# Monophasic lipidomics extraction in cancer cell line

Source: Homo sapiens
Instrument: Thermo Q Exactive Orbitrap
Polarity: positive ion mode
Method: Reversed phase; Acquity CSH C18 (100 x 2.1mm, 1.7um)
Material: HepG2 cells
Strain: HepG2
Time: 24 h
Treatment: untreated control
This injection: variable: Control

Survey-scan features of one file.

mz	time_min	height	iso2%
493.425	13.34	5.0e5	-
857.842	13.34	2.5e5	-
876.800	13.35	4.8e6	21
834.754	13.35	1.9e6	-
813.636	13.35	1.7e6	21
848.768	13.35	1.4e6	-
549.488	13.35	7.5e5	-
886.747	13.35	3.5e5	68
575.503	13.36	5.9e6	8
821.732	13.36	5.4e6	-
547.472	13.36	1.5e6	-
819.806	13.36	4.7e5	-
1009.864	13.36	2.2e5	-
912.760	13.36	2.1e5	-
706.707	13.38	3.0e5	-
610.540	13.38	2.2e5	-
918.753	13.39	1.5e6	-
939.822	13.39	2.6e5	-
944.769	13.40	1.5e6	-
603.535	13.40	4.7e5	-
519.441	13.40	3.1e5	-
761.589	13.40	3.0e5	-
601.519	13.41	2.1e6	-
906.810	13.41	2.1e5	-
830.722	13.41	2.3e6	-
914.754	13.41	2.9e5	22
902.816	13.44	3.9e6	-
856.738	13.44	1.8e6	-
839.651	13.44	1.7e6	23
860.770	13.44	1.7e6	-
874.785	13.44	1.0e6	-
573.487	13.44	4.5e5	-
819.790	13.44	3.3e5	-
367.335	13.45	2.2e6	-
932.769	13.45	3.3e5	-
892.793	13.46	6.1e5	-
962.872	13.46	2.2e5	-
754.692	13.47	1.8e6	-
996.799	13.47	5.3e5	-
918.810	13.47	4.8e5	-
824.767	13.47	3.8e5	16
862.749	13.47	3.0e5	-
758.645	13.47	2.7e5	-
759.646	13.48	2.9e5	-
970.784	13.48	1.8e6	-
943.637	13.49	3.9e5	19
849.693	13.52	5.4e6	-
914.816	13.52	5.2e6	-
928.831	13.52	1.9e6	-
865.666	13.52	1.2e6	24
969.652	13.52	4.0e5	-
901.805	13.52	3.4e5	-
844.823	13.52	3.1e5	32
778.765	13.53	1.2e6	19
865.869	13.53	1.1e6	19
879.884	13.53	6.5e5	20
873.694	13.55	1.7e6	-
938.816	13.55	1.3e6	-
952.832	13.55	6.3e5	-
889.669	13.55	3.4e5	-
826.760	13.55	2.5e5	-
899.709	13.55	5.1e6	-
804.781	13.55	4.3e6	17
891.884	13.55	3.6e6	23
964.831	13.55	3.4e6	-
905.900	13.55	2.1e6	21
978.847	13.55	1.4e6	-
915.683	13.55	1.2e6	-
936.801	13.55	8.4e5	-
756.694	13.55	3.2e5	-
708.722	13.55	2.9e5	-
770.706	13.57	3.0e6	16
990.847	13.57	1.7e6	-
683.599	13.57	1.5e6	13
1004.863	13.57	7.8e5	-
941.698	13.57	7.0e5	30
1019.669	13.57	3.5e5	-
742.674	13.57	2.4e5	-
925.724	13.58	3.1e6	-
850.785	13.58	2.4e6	20
785.663	13.58	1.5e6	17
705.582	13.58	1.2e6	11
784.721	13.58	8.8e5	11
962.817	13.58	3.7e5	-
801.637	13.58	2.8e5	-
752.749	13.58	2.6e5	-
827.653	13.59	6.2e5	18
996.800	13.59	5.2e5	-
1022.815	13.59	4.0e5	34
1049.895	13.59	2.1e5	24
811.679	13.60	3.2e6	18
365.320	13.60	3.3e5	-
931.635	13.60	2.9e5	-
1023.881	13.60	2.8e5	30
1045.682	13.60	2.2e5	-
866.776	13.61	3.4e5	-
957.652	13.61	2.4e5	-
837.694	13.62	2.2e6	17
382.865	13.63	8.3e5	-
301.141	13.63	6.8e5	-
262.907	13.63	5.8e5	-
853.667	13.63	4.3e5	-
888.764	13.63	3.8e5	25
892.793	13.63	3.2e5	-
958.842	13.63	3.1e5	25
502.825	13.63	2.3e5	-
474.825	13.63	2.1e5	-
600.802	13.64	2.6e5	-
951.741	13.65	7.0e5	23
263.269	13.65	6.7e5	-
249.253	13.65	4.5e5	-
1017.865	13.65	2.5e5	-
409.383	13.66	4.2e5	-
852.710	13.66	3.2e5	-
995.667	13.67	2.2e5	-
413.266	13.67	2.0e5	-
875.709	13.68	2.9e6	26
946.785	13.69	5.5e6	-
929.835	13.69	1.3e6	-
863.709	13.69	8.2e5	18
1016.864	13.69	3.7e5	-
688.603	13.72	1.1e6	12
918.809	13.72	2.1e5	-
972.800	13.73	1.8e6	-
954.847	13.73	1.3e6	26
603.534	13.73	1.1e6	-
891.683	13.73	6.3e5	29
975.811	13.73	2.1e5	-
940.832	13.74	3.2e6	-
966.847	13.74	2.7e6	30
980.862	13.74	1.1e6	28
993.866	13.74	7.9e5	-
912.801	13.74	6.4e5	-
917.699	13.74	6.4e5	25
938.817	13.74	6.1e5	-
926.817	13.74	3.6e5	-
1006.879	13.74	3.5e5	24
952.833	13.74	3.2e5	-
943.716	13.74	2.3e5	-
901.724	13.75	2.5e6	-
996.801	13.75	3.4e5	-
804.781	13.76	9.4e5	-
998.816	13.76	6.4e5	-
891.883	13.76	4.0e5	-
905.901	13.76	2.9e5	-
934.786	13.78	3.6e6	-
882.752	13.78	1.9e6	-
773.665	13.78	1.2e6	-
830.799	13.78	6.6e5	-
919.635	13.78	6.4e5	-
859.859	13.78	5.2e5	-
490.498	13.78	4.3e5	-
885.866	13.78	3.3e5	-
937.798	13.78	3.1e5	-
838.784	13.79	3.9e6	19
815.654	13.79	2.3e6	-
837.773	13.79	1.8e6	-
852.802	13.79	1.2e6	-
851.789	13.79	1.1e6	-
520.509	13.79	3.9e5	-
495.440	13.81	1.6e6	-
516.513	13.81	5.1e5	-
663.454	13.81	2.7e5	-
804.718	13.81	7.3e5	-
916.776	13.81	5.0e5	-
521.456	13.82	5.3e6	-
523.473	13.82	2.1e6	5
817.652	13.82	4.0e5	-
575.503	13.83	4.6e6	-
841.668	13.83	4.2e6	28
547.472	13.83	3.9e6	-
867.811	13.83	1.1e6	-
942.789	13.83	6.9e5	-
862.787	13.85	5.0e6	-
876.801	13.85	3.6e6	-
946.783	13.85	2.2e6	-
945.650	13.85	1.3e6	-
577.518	13.85	1.1e6	-
847.399	13.85	9.6e5	-
803.712	13.85	9.4e5	-
829.728	13.85	8.1e5	-
907.845	13.85	7.2e5	-
894.832	13.85	5.4e5	-
805.717	13.85	4.0e5	-
867.682	13.86	4.0e6	-
972.802	13.86	2.2e6	-
820.139	13.86	8.7e5	-
732.599	13.86	5.6e5	-
1024.832	13.86	3.3e5	-
971.667	13.88	1.5e6	-
846.128	13.88	5.8e5	-
846.598	13.88	3.9e5	-
863.708	13.88	2.9e5	-
369.351	13.89	3.1e6	-
830.732	13.89	6.5e5	-
920.838	13.91	4.7e5	-
846.086	13.91	3.3e5	-
846.575	13.91	2.6e5	-
573.487	13.92	1.2e6	-
929.835	13.92	1.0e6	-
